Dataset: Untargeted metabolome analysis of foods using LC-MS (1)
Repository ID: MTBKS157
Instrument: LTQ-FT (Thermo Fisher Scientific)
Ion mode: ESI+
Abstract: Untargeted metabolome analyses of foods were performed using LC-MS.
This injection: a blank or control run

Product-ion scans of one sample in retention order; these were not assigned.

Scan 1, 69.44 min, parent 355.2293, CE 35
- +++, > 40 %: 337.157
- ++, 10–40 %: 313.811
- +, ≤ 10 %: 229.221; 243.074; 267.254; 338.140

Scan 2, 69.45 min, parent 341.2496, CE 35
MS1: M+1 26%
- +++, > 40 %: 323.325
- +, ≤ 10 %: 247.273

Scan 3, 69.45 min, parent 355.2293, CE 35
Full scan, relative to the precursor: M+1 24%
- +++, > 40 %: 337.207
- ++, 10–40 %: 313.871
- +, ≤ 10 %: 124.957; 261.001; 331.147; 337.979

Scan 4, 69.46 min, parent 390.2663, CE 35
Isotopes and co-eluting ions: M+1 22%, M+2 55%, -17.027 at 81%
- +++, > 40 %: 341.418; 355.113
- ++, 10–40 %: 347.363; 358.859; 372.828
- +, ≤ 10 %: 255.046; 267.198; 291.273; 325.720; 337.398; 354.371

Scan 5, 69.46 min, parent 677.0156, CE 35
- +++, > 40 %: 235.174; 574.335; 615.547; 628.950; 640.173; 649.486; 659.477
- ++, 10–40 %: 222.122; 397.212; 429.240; 434.140; 443.413; 549.441; 556.610; 596.160; 605.130; 646.426

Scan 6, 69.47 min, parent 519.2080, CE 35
- +++, > 40 %: 257.114; 281.011; 379.319; 419.276; 445.199; 457.342; 458.290; 487.080; 487.810; 501.121
- ++, 10–40 %: 245.073; 270.988; 297.728; 373.115; 387.123; 432.998; 470.298; 478.091; 495.403; 500.344

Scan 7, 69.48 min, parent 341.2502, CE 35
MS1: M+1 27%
- +++, > 40 %: 323.368
- +, ≤ 10 %: 165.154; 287.020; 305.212; 332.878

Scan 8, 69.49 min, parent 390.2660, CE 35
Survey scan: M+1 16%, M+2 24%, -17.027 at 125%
- +++, > 40 %: 341.260; 355.177
- ++, 10–40 %: 358.853; 372.691
- +, ≤ 10 %: 145.185; 226.975; 308.310

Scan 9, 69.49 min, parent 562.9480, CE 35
- +++, > 40 %: 269.324; 527.070; 545.724
- ++, 10–40 %: 387.311; 432.452; 459.211; 479.285; 489.310; 507.885
- +, ≤ 10 %: 463.188

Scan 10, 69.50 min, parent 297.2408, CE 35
- +++, > 40 %: 279.133
- ++, 10–40 %: 239.045
- +, ≤ 10 %: 138.966; 197.107; 199.178; 221.187; 222.902; 233.236; 237.197; 256.026; 261.037

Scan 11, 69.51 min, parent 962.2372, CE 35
- +++, > 40 %: 918.228; 933.239; 944.245
- ++, 10–40 %: 409.446; 510.092; 663.603; 769.578; 817.364; 887.403; 912.998; 945.457

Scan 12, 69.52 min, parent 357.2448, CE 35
- +++, > 40 %: 339.228
- +, ≤ 10 %: 245.196; 311.119; 315.909; 321.321

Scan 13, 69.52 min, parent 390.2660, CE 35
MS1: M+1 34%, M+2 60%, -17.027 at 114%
- +++, > 40 %: 341.210; 355.312; 372.995
- ++, 10–40 %: 330.281; 359.171; 371.749
- +, ≤ 10 %: 213.172; 218.960; 233.123; 244.810; 343.979; 380.800

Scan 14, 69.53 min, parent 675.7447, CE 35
- +++, > 40 %: 432.321; 479.745; 502.269; 539.467
- ++, 10–40 %: 346.760; 437.836

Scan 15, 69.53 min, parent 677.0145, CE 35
- +++, > 40 %: 304.975; 519.615
- ++, 10–40 %: 622.999

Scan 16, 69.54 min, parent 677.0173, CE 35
- +++, > 40 %: 542.307; 623.387; 658.062; 659.396
- ++, 10–40 %: 381.231; 415.429

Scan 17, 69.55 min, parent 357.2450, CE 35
- +++, > 40 %: 339.192
- +, ≤ 10 %: 158.922; 199.235; 226.974; 255.281; 311.053; 315.949; 321.336

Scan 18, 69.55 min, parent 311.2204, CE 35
- +++, > 40 %: 293.200
- ++, 10–40 %: 275.288
- +, ≤ 10 %: 135.029; 166.930; 207.087; 236.946; 238.962; 251.255; 253.001; 264.871; 269.139

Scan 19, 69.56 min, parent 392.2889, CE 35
- +++, > 40 %: 148.955; 279.923; 374.218
- ++, 10–40 %: 165.062; 206.938; 219.272; 291.189; 295.200; 342.383; 343.263; 351.164; 357.042
- +, ≤ 10 %: 167.885; 204.050; 229.097; 262.223; 304.212; 318.230; 327.960; 362.447

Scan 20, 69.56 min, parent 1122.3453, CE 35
- +++, > 40 %: 890.010; 990.155
- ++, 10–40 %: 653.203; 756.010; 790.134; 878.360; 969.821; 991.196
- +, ≤ 10 %: 677.805; 778.221; 779.178; 785.061; 879.107

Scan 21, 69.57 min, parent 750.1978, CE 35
- +++, > 40 %: 649.930; 703.272
- ++, 10–40 %: 714.551
- +, ≤ 10 %: 717.011

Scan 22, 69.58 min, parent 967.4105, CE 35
- +++, > 40 %: 948.629
- ++, 10–40 %: 829.411

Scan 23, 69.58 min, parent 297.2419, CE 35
- +++, > 40 %: 279.180
- ++, 10–40 %: 239.040; 279.791
- +, ≤ 10 %: 126.830; 161.157; 169.089; 197.117; 203.025; 209.036; 211.061; 221.173; 235.074; 260.858; 268.967

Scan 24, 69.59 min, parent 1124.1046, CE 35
- +++, > 40 %: 328.839; 751.481
- ++, 10–40 %: 667.044; 769.754; 778.223; 891.147; 992.231; 1031.407

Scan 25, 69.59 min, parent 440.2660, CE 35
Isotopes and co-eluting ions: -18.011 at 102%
- +++, > 40 %: 422.190
- ++, 10–40 %: 254.239; 351.163; 378.355; 403.189; 404.828; 412.497; 419.155; 423.159; 430.497; 435.329
- +, ≤ 10 %: 187.076; 190.147; 190.779; 213.062; 223.256; 235.779; 267.147; 338.034; 353.361; 376.762; 383.407

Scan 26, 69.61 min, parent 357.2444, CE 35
- +++, > 40 %: 339.296
- +, ≤ 10 %: 310.699; 315.810; 321.196

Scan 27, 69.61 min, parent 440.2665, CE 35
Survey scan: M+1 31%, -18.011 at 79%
- +++, > 40 %: 318.225; 337.117; 404.343; 422.254
- ++, 10–40 %: 215.151; 394.383; 406.331; 423.048; 424.309

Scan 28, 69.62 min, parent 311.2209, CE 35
- +++, > 40 %: 293.265
- ++, 10–40 %: 275.241
- +, ≤ 10 %: 211.071; 233.208; 251.161; 253.223; 279.201

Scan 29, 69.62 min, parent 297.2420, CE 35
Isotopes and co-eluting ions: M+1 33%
- +++, > 40 %: 279.218
- ++, 10–40 %: 261.166
- +, ≤ 10 %: 135.124; 161.124; 182.813; 197.225; 207.221; 209.027; 219.227; 239.107; 243.153

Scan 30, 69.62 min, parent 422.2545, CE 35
- +++, > 40 %: 337.272; 355.206; 404.139
- ++, 10–40 %: 141.046; 145.003; 198.967; 265.263; 275.065; 279.210; 283.166; 297.261; 311.225; 359.170; 371.292; 373.143; 387.168; 391.076; 404.911; 405.666
- +, ≤ 10 %: 217.177; 223.030; 323.352

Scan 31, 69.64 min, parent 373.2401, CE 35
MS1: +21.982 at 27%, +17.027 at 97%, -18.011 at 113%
- +++, > 40 %: 355.103
- ++, 10–40 %: 224.964; 299.215
- +, ≤ 10 %: 112.985; 161.026; 191.056; 229.282; 255.319; 268.263; 279.099; 309.307; 335.678; 337.228

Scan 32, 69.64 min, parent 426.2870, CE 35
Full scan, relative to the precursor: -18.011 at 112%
- +++, > 40 %: 390.473; 408.138; 408.791; 409.475
- ++, 10–40 %: 123.065; 253.177; 264.176; 267.311; 271.228; 338.335; 340.343; 381.130; 391.407; 398.299; 424.168
- +, ≤ 10 %: 163.127; 205.109; 250.196; 313.271; 363.235; 393.304; 397.019

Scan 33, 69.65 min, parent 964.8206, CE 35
- +++, > 40 %: 808.644
- ++, 10–40 %: 748.674; 767.052; 786.409; 928.220; 946.317
- +, ≤ 10 %: 887.971; 938.104

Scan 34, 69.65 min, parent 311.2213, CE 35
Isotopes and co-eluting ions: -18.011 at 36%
- +++, > 40 %: 293.262
- ++, 10–40 %: 275.219
- +, ≤ 10 %: 135.109; 227.205; 236.994; 253.120; 301.803

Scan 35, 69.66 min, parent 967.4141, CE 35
- +++, > 40 %: 785.291; 892.380
- ++, 10–40 %: 685.714; 698.838; 956.785; 961.483

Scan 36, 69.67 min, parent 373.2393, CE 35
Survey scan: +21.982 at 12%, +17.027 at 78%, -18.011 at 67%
- +++, > 40 %: 355.193
- ++, 10–40 %: 147.018; 278.953; 281.261; 337.186
- +, ≤ 10 %: 116.953; 203.109; 215.008; 229.175; 265.303; 273.065; 283.227; 298.846; 300.931; 306.087; 309.796; 315.745; 328.168; 335.190; 339.194; 342.234; 357.315

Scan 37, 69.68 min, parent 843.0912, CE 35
- +++, > 40 %: 596.122; 778.270; 779.383; 783.212; 787.226; 797.014; 819.664; 834.309
- ++, 10–40 %: 824.683

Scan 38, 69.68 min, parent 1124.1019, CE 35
- +++, > 40 %: 603.460
- ++, 10–40 %: 890.890; 1111.588

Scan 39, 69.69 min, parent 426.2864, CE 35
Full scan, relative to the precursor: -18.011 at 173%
- +++, > 40 %: 390.041; 390.988; 405.025; 407.828
- ++, 10–40 %: 243.934; 322.361; 341.409; 349.678; 366.090; 368.706; 380.275
- +, ≤ 10 %: 224.158

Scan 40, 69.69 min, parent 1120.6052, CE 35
- +++, > 40 %: 789.947; 860.156; 878.209; 889.750; 1115.210
- ++, 10–40 %: 657.224; 914.179; 977.610; 1102.620

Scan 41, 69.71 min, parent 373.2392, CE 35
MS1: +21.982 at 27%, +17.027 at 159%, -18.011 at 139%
- +++, > 40 %: 355.213
- ++, 10–40 %: 279.262
- +, ≤ 10 %: 158.957; 202.956; 232.915; 242.915; 250.983; 261.155; 281.254; 282.113; 301.324; 302.912; 324.285; 327.228; 331.396; 337.340

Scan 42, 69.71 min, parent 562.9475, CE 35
- +++, > 40 %: 313.505; 338.420; 545.312

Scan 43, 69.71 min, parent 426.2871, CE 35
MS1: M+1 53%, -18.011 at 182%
- +++, > 40 %: 241.039; 408.302; 409.174; 410.380
- ++, 10–40 %: 162.915; 169.067; 195.071; 197.189; 215.110; 226.829; 245.284; 255.147; 314.165; 328.232; 343.245; 344.193; 366.956; 381.461; 384.945; 390.374; 390.993; 407.659

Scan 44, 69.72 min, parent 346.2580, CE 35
- +++, > 40 %: 253.230; 275.271; 293.347; 297.178; 328.271; 329.125
- ++, 10–40 %: 141.019; 193.070; 206.204; 216.942; 219.229; 222.225; 223.079; 225.095; 235.197; 240.961; 250.905; 279.017; 289.257; 309.794; 311.200; 337.749

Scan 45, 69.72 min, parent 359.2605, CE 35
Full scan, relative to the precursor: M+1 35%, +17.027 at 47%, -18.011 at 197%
- +++, > 40 %: 341.242
- +, ≤ 10 %: 253.274; 265.208; 266.853; 310.122; 323.347

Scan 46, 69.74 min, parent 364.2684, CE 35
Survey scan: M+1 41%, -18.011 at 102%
- +++, > 40 %: 332.226; 346.184; 347.016
- ++, 10–40 %: 114.870; 162.892; 170.955; 221.044; 290.269; 315.358; 329.337; 354.881
- +, ≤ 10 %: 153.073; 164.143; 165.107; 234.052; 238.985; 242.997; 259.181; 265.140; 296.842; 313.966; 320.373

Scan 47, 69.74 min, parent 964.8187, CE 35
- +++, > 40 %: 586.485; 760.519; 907.770; 933.343
- +, ≤ 10 %: 260.896

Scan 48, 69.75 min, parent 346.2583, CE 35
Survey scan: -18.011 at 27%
- +++, > 40 %: 210.879; 241.184; 275.251; 311.121; 328.067; 329.035
- ++, 10–40 %: 151.176; 199.254; 205.113; 206.883; 208.168; 223.217; 235.140; 237.122; 253.298; 287.162; 293.215; 310.376; 315.183; 325.738
- +, ≤ 10 %: 183.213; 216.231

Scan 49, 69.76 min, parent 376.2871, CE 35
- +++, > 40 %: 358.892
- +, ≤ 10 %: 133.177; 137.063; 153.066; 225.199; 245.158; 267.262; 316.140; 317.316; 326.787

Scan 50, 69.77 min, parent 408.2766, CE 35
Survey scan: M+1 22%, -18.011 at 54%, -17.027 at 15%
- +++, > 40 %: 390.752
- ++, 10–40 %: 175.052; 320.341; 332.242; 337.125; 341.347; 355.236; 373.301; 377.307; 390.087
- +, ≤ 10 %: 183.216; 186.970; 249.061; 265.285; 294.067; 302.342; 343.068; 343.758; 358.070; 365.319; 372.234; 387.780

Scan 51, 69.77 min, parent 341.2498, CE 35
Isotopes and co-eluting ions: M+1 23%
- +++, > 40 %: 325.209
- +, ≤ 10 %: 307.189

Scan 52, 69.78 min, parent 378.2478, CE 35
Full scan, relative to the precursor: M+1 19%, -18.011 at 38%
- +++, > 40 %: 177.121; 360.097; 361.075; 373.997
- ++, 10–40 %: 211.134; 219.211; 268.074; 269.943; 288.822; 293.236; 322.259; 336.771
- +, ≤ 10 %: 125.034; 267.091; 327.054

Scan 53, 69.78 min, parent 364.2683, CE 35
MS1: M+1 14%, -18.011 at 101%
- +++, > 40 %: 210.035; 333.261; 346.170
- ++, 10–40 %: 151.164; 199.086; 236.783; 277.246; 328.223; 346.870

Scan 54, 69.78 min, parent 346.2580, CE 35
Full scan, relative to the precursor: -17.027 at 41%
- +++, > 40 %: 293.240; 311.167; 316.681; 328.184; 329.113
- ++, 10–40 %: 150.930; 173.069; 223.281; 225.045; 226.880; 229.073; 241.129; 275.146; 279.105
- +, ≤ 10 %: 156.814; 208.940; 246.861; 254.087; 259.203; 291.976; 293.888; 305.237

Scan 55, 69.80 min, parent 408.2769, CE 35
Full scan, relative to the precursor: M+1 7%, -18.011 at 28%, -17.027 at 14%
- +++, > 40 %: 137.132; 373.042; 390.479
- ++, 10–40 %: 201.067; 358.918; 372.185

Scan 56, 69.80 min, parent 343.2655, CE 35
- +++, > 40 %: 325.209
- +, ≤ 10 %: 307.087; 325.992

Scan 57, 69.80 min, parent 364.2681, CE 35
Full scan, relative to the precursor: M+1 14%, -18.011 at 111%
- +++, > 40 %: 346.001
- ++, 10–40 %: 149.081; 150.099; 151.067; 201.118; 222.217; 283.076; 310.126; 318.195; 333.119
- +, ≤ 10 %: 131.113; 160.939; 163.051; 172.883; 183.102; 241.277; 258.953; 286.979; 297.083; 329.028; 336.152; 350.276

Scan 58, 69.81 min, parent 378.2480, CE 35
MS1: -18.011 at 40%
- +++, > 40 %: 342.819; 360.124; 361.133
- ++, 10–40 %: 125.045; 146.963; 201.233; 219.249; 265.053; 267.280; 280.016; 288.996; 335.911
- +, ≤ 10 %: 130.883; 151.191; 179.160; 205.873; 243.210; 260.106; 303.940; 318.391; 319.733; 363.187

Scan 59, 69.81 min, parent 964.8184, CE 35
- +++, > 40 %: 372.027; 791.981; 917.281; 926.496; 928.255; 946.453
- ++, 10–40 %: 671.085; 789.951

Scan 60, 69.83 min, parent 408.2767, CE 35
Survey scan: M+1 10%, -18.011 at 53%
- +++, > 40 %: 167.152; 283.296; 323.395; 341.350; 372.780; 390.391; 391.313
- ++, 10–40 %: 190.917; 195.240; 211.124; 212.975; 226.930; 257.129; 265.099; 304.319; 310.153; 337.287; 348.282; 389.146
- +, ≤ 10 %: 366.321; 373.413

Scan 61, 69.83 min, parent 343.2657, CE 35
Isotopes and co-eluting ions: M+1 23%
- +++, > 40 %: 325.282
- +, ≤ 10 %: 307.168

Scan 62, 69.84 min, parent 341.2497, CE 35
- +++, > 40 %: 323.350
- +, ≤ 10 %: 247.250; 305.362

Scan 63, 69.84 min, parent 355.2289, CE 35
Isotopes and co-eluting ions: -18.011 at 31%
- +++, > 40 %: 313.817; 337.292
- +, ≤ 10 %: 261.214; 312.836; 319.168
